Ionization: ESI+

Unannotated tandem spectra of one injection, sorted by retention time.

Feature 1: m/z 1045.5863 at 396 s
199.096 : 1
259.117 : 1
287.145 : 1
329.190 : 1
419.228 : 3
435.223 : 1
507.279 : 2
595.329 : 2
611.323 : 2
1041.644 : 2
1042.634 : 1
1043.583 : 2
1043.706 : 3
1045.586 : 100

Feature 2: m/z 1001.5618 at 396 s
199.094 : 1
243.122 : 1
287.148 : 2
331.176 : 1
375.198 : 2
435.222 : 2
463.252 : 2
551.304 : 2
567.301 : 2
997.610 : 5
998.613 : 2
999.555 : 2
999.679 : 5
1001.560 : 100

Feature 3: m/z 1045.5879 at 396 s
243.121 : 2
271.154 : 2
287.149 : 3
331.171 : 2
375.199 : 2
419.227 : 2
507.278 : 2
523.271 : 2
595.333 : 2
611.325 : 2
1041.639 : 4
1042.636 : 1
1043.707 : 4
1045.586 : 100

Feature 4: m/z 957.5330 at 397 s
199.094 : 1
243.122 : 2
271.152 : 1
287.147 : 1
331.172 : 2
419.227 : 2
479.244 : 1
507.279 : 2
523.274 : 2
953.581 : 3
954.584 : 2
955.534 : 1
955.656 : 5
957.534 : 100

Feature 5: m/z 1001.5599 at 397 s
199.095 : 2
243.119 : 2
271.152 : 1
287.146 : 3
375.200 : 2
463.251 : 3
479.245 : 2
523.275 : 1
551.301 : 2
567.300 : 2
997.608 : 3
998.618 : 1
999.680 : 6
1001.559 : 100

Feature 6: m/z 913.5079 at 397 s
171.063 : 2
199.094 : 4
215.089 : 1
243.120 : 2
271.151 : 2
287.147 : 2
375.200 : 2
463.254 : 3
479.244 : 2
909.558 : 3
910.553 : 2
911.500 : 2
911.626 : 8
913.507 : 100

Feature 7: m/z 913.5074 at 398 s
171.063 : 1
199.094 : 2
271.153 : 1
287.146 : 3
303.141 : 1
375.201 : 2
435.219 : 1
463.251 : 2
479.250 : 2
909.558 : 4
910.561 : 2
911.501 : 1
911.628 : 8
913.507 : 100

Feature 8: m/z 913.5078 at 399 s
155.069 : 1
199.094 : 2
215.090 : 2
243.122 : 2
287.147 : 3
375.197 : 2
391.193 : 1
435.223 : 1
463.253 : 2
479.247 : 1
909.555 : 4
910.561 : 2
911.626 : 8
913.508 : 100

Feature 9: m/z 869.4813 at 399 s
127.036 : 1
155.069 : 2
171.064 : 2
199.094 : 2
243.122 : 3
271.154 : 1
287.146 : 1
331.171 : 2
347.171 : 1
419.225 : 2
435.220 : 3
865.527 : 2
867.600 : 11
869.482 : 100

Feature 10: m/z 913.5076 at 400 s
171.063 : 1
199.094 : 2
243.120 : 1
271.150 : 1
287.146 : 2
347.169 : 1
375.199 : 2
391.195 : 1
463.251 : 2
479.245 : 2
909.556 : 4
910.563 : 2
911.627 : 8
913.508 : 100

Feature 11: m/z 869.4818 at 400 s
155.068 : 2
171.062 : 3
199.094 : 3
215.091 : 2
243.120 : 2
259.116 : 1
271.153 : 2
287.147 : 2
331.173 : 4
419.227 : 2
435.220 : 2
865.531 : 2
867.599 : 13
869.481 : 100

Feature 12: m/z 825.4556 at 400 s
127.037 : 1
171.061 : 2
199.094 : 2
215.089 : 2
243.120 : 1
271.151 : 2
287.148 : 4
347.167 : 1
375.199 : 3
391.193 : 2
821.508 : 2
822.510 : 1
823.569 : 13
825.455 : 100

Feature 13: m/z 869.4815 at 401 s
171.064 : 2
199.095 : 2
215.089 : 1
243.120 : 2
287.147 : 1
331.174 : 3
347.169 : 2
391.193 : 1
419.226 : 2
435.219 : 1
865.527 : 3
866.534 : 2
867.600 : 11
869.481 : 100

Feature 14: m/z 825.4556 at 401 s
127.036 : 2
155.066 : 2
171.062 : 2
199.095 : 4
215.090 : 2
259.115 : 1
271.152 : 2
287.147 : 3
303.143 : 1
375.198 : 2
391.195 : 2
821.504 : 2
823.574 : 16
825.455 : 100

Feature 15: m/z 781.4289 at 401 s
127.037 : 2
155.066 : 3
171.062 : 3
199.095 : 2
232.090 : 1
243.120 : 4
259.118 : 2
271.154 : 1
303.144 : 1
331.173 : 3
347.169 : 3
777.477 : 2
779.548 : 19
781.429 : 100

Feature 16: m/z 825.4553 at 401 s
155.067 : 1
171.062 : 2
199.094 : 3
215.089 : 1
243.122 : 1
271.152 : 2
287.147 : 2
347.169 : 1
375.201 : 2
391.193 : 2
821.504 : 2
822.505 : 2
823.574 : 14
825.455 : 100

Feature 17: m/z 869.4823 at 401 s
105.070 : 1
155.069 : 2
171.062 : 2
199.095 : 3
243.122 : 2
271.154 : 1
287.147 : 1
331.174 : 2
419.226 : 2
435.220 : 3
865.534 : 2
866.532 : 1
867.601 : 18
869.482 : 100

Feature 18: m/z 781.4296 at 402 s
127.038 : 1
155.066 : 1
171.062 : 3
199.096 : 2
215.088 : 1
243.122 : 3
259.121 : 1
271.150 : 1
303.142 : 1
331.173 : 3
347.169 : 2
777.470 : 1
779.545 : 20
781.429 : 100

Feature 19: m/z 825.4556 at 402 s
127.037 : 1
171.063 : 2
199.095 : 2
215.089 : 1
243.122 : 1
271.154 : 2
287.147 : 3
347.169 : 1
375.201 : 2
391.194 : 1
821.503 : 2
822.510 : 2
823.575 : 21
825.455 : 100

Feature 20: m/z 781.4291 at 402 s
127.037 : 1
155.068 : 3
171.063 : 3
199.094 : 1
232.091 : 1
243.120 : 2
259.116 : 1
287.144 : 1
303.141 : 1
331.174 : 2
347.169 : 2
777.478 : 2
779.549 : 20
781.429 : 100

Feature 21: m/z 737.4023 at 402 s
127.035 : 2
155.066 : 1
171.063 : 2
188.066 : 2
199.095 : 3
215.089 : 2
218.075 : 1
259.115 : 1
287.146 : 3
303.142 : 2
413.191 : 1
428.212 : 1
735.518 : 25
737.402 : 100

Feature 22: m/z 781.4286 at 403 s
127.037 : 1
155.068 : 2
171.063 : 1
199.093 : 1
232.089 : 1
243.119 : 2
259.116 : 1
287.145 : 1
331.174 : 2
347.164 : 1
777.473 : 2
778.472 : 1
779.545 : 24
781.428 : 100

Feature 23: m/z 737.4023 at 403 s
127.036 : 1
155.069 : 1
171.062 : 2
172.066 : 1
188.067 : 2
199.094 : 3
215.088 : 2
218.076 : 2
243.122 : 1
287.148 : 2
303.141 : 2
734.448 : 1
735.520 : 27
737.402 : 100

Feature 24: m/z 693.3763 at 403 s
89.060 : 2
127.036 : 2
133.085 : 1
155.068 : 2
171.063 : 2
177.113 : 1
232.094 : 1
243.122 : 1
259.110 : 1
325.281 : 1
690.415 : 2
691.344 : 1
691.485 : 33
693.375 : 100

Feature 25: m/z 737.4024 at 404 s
89.060 : 1
127.036 : 1
171.064 : 2
188.062 : 1
199.094 : 3
215.088 : 1
218.079 : 1
259.117 : 1
287.148 : 1
303.144 : 2
733.452 : 1
734.458 : 1
735.520 : 27
737.402 : 100

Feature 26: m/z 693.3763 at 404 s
89.059 : 1
127.038 : 2
133.086 : 1
155.066 : 1
171.063 : 3
172.071 : 1
243.124 : 1
259.116 : 1
271.269 : 1
413.184 : 1
690.418 : 1
690.909 : 1
691.490 : 27
693.377 : 100

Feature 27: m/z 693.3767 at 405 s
89.058 : 1
127.038 : 1
155.067 : 2
171.064 : 2
243.121 : 2
413.188 : 1
690.424 : 1
690.474 : 1
691.494 : 34
693.376 : 100

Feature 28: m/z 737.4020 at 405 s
127.036 : 3
133.088 : 1
171.063 : 3
188.065 : 2
199.094 : 4
215.089 : 2
271.148 : 1
287.147 : 3
303.142 : 2
735.523 : 60
737.402 : 100

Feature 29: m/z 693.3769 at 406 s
127.036 : 2
155.067 : 1
171.063 : 2
243.120 : 2
259.115 : 1
690.423 : 1
691.496 : 60
693.376 : 100

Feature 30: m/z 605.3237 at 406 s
85.101 : 2
89.061 : 2
133.087 : 4
177.113 : 3
257.225 : 4
283.267 : 2
413.182 : 3
428.210 : 2
485.225 : 2
500.249 : 3
502.295 : 2
602.364 : 2
603.411 : 62
605.326 : 100

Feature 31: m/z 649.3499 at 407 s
89.061 : 2
133.085 : 2
184.072 : 2
188.065 : 2
647.469 : 77
649.350 : 100

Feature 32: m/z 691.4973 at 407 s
89.062 : 3
105.070 : 2
133.087 : 2
155.067 : 2
171.063 : 2
177.110 : 2
567.330 : 2
687.436 : 3
687.944 : 14
688.439 : 12
688.949 : 4
689.446 : 3
689.477 : 2
691.497 : 100

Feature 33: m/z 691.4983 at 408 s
133.088 : 3
177.115 : 2
199.131 : 1
259.115 : 1
359.200 : 1
415.247 : 1
683.452 : 1
687.434 : 4
687.940 : 19
688.439 : 11
688.551 : 1
688.943 : 4
689.447 : 2
691.496 : 100

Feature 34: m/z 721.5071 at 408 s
89.060 : 1
133.084 : 1
177.114 : 1
184.071 : 1
391.230 : 1
717.456 : 1
718.441 : 1
718.573 : 1
719.419 : 1
719.495 : 1
721.507 : 100

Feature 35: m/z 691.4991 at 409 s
89.060 : 2
133.085 : 1
177.115 : 1
221.138 : 1
227.126 : 1
283.263 : 1
319.188 : 1
675.456 : 1
687.442 : 4
687.944 : 14
688.447 : 11
688.942 : 3
689.464 : 3
691.497 : 100

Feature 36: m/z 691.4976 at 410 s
89.059 : 2
133.084 : 2
177.115 : 1
221.138 : 1
283.259 : 1
687.445 : 1
687.945 : 11
688.002 : 1
688.356 : 1
688.442 : 8
688.944 : 4
689.391 : 1
689.469 : 2
691.497 : 100

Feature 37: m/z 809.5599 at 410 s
805.509 : 1
805.605 : 2
806.620 : 1
807.453 : 1
807.547 : 1
809.559 : 100

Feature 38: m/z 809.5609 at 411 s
805.503 : 1
805.610 : 2
806.603 : 1
807.477 : 1
807.565 : 1
809.560 : 100

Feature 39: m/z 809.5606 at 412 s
89.060 : 1
805.520 : 1
805.606 : 1
806.616 : 1
807.491 : 1
807.544 : 1
809.559 : 100

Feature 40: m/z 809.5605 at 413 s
805.520 : 1
805.609 : 1
806.514 : 1
806.608 : 1
807.450 : 1
807.520 : 1
809.560 : 100

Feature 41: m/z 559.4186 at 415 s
85.099 : 1
89.061 : 2
131.071 : 1
133.086 : 2
177.119 : 2
283.261 : 3
284.264 : 1
309.282 : 1
555.859 : 6
556.365 : 11
556.863 : 4
557.360 : 2
557.401 : 2
559.419 : 100

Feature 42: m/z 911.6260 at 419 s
215.130 : 1
283.262 : 1
907.589 : 6
907.678 : 2
908.599 : 5
908.674 : 2
909.599 : 2
911.626 : 100

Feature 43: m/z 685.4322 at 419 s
85.103 : 5
89.060 : 14
133.087 : 15
177.114 : 13
221.139 : 6
271.260 : 6
309.281 : 65
310.284 : 12
315.288 : 5
674.435 : 5
682.417 : 11
682.914 : 9
683.447 : 7
685.424 : 100

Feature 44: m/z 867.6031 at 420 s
89.063 : 1
283.264 : 1
863.568 : 4
863.631 : 2
864.577 : 3
864.659 : 1
865.530 : 1
865.583 : 1
867.600 : 100

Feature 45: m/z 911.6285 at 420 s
907.595 : 6
907.657 : 2
908.601 : 3
908.683 : 1
909.549 : 1
909.605 : 2
911.627 : 100

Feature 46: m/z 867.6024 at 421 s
863.571 : 3
863.650 : 2
864.575 : 3
864.654 : 1
865.578 : 2
867.601 : 100

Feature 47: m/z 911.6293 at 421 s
133.085 : 1
907.597 : 8
907.679 : 2
908.603 : 5
909.597 : 2
911.628 : 100

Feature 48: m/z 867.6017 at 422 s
89.062 : 1
307.262 : 1
863.570 : 3
863.647 : 1
864.571 : 4
864.635 : 1
865.581 : 2
867.602 : 100

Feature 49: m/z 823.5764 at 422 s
89.059 : 1
133.084 : 1
283.260 : 1
307.262 : 1
819.544 : 3
819.612 : 1
820.487 : 1
820.549 : 2
820.627 : 1
821.552 : 1
823.576 : 100

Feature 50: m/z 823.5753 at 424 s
819.543 : 3
819.633 : 1
820.544 : 3
820.625 : 1
821.547 : 2
823.574 : 100

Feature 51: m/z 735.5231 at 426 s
309.279 : 1
731.493 : 1
732.500 : 1
733.506 : 1
735.523 : 100

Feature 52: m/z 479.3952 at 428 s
85.103 : 17
89.060 : 95
127.149 : 9
133.086 : 100
177.112 : 44
197.229 : 11
221.136 : 7
239.150 : 23
241.255 : 14
283.176 : 61
285.280 : 34
286.286 : 8
329.308 : 9
479.397 : 95

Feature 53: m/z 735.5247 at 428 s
309.279 : 1
731.489 : 2
732.496 : 3
732.566 : 1
733.502 : 2
735.523 : 100

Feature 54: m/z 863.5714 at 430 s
133.086 : 1
177.108 : 1
271.261 : 1
285.279 : 1
309.281 : 1
310.275 : 1
385.261 : 1
581.311 : 2
859.610 : 1
860.554 : 1
860.597 : 1
860.652 : 1
861.558 : 2
863.572 : 100

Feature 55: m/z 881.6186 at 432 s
85.102 : 1
133.086 : 1
309.279 : 4
819.541 : 1
877.495 : 1
877.547 : 3
877.670 : 1
878.548 : 3
878.662 : 1
879.025 : 1
879.493 : 1
879.553 : 2
881.618 : 100

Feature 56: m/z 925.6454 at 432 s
87.045 : 1
147.118 : 1
177.110 : 1
309.279 : 3
863.580 : 1
921.581 : 4
921.689 : 2
922.005 : 1
922.488 : 1
922.576 : 3
922.707 : 1
923.557 : 2
923.695 : 1
925.643 : 100

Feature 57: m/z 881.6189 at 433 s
89.060 : 1
309.280 : 2
820.547 : 1
877.550 : 2
877.660 : 1
878.553 : 2
878.877 : 1
879.565 : 2
879.585 : 2
879.672 : 1
881.617 : 100

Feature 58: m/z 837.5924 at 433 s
87.044 : 1
95.088 : 1
215.128 : 1
283.262 : 1
304.191 : 1
309.280 : 4
320.228 : 1
775.517 : 1
776.518 : 1
833.525 : 4
834.019 : 1
834.530 : 3
835.576 : 3
837.592 : 100

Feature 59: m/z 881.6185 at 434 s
89.062 : 1
309.280 : 2
820.553 : 1
877.550 : 2
877.676 : 1
878.545 : 2
878.669 : 1
879.548 : 2
879.666 : 1
881.616 : 100

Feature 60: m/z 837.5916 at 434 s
89.065 : 1
163.112 : 1
283.263 : 1
309.279 : 4
833.518 : 2
833.631 : 1
834.028 : 1
834.530 : 1
834.646 : 1
835.030 : 1
835.531 : 2
835.599 : 1
836.024 : 1
837.590 : 100
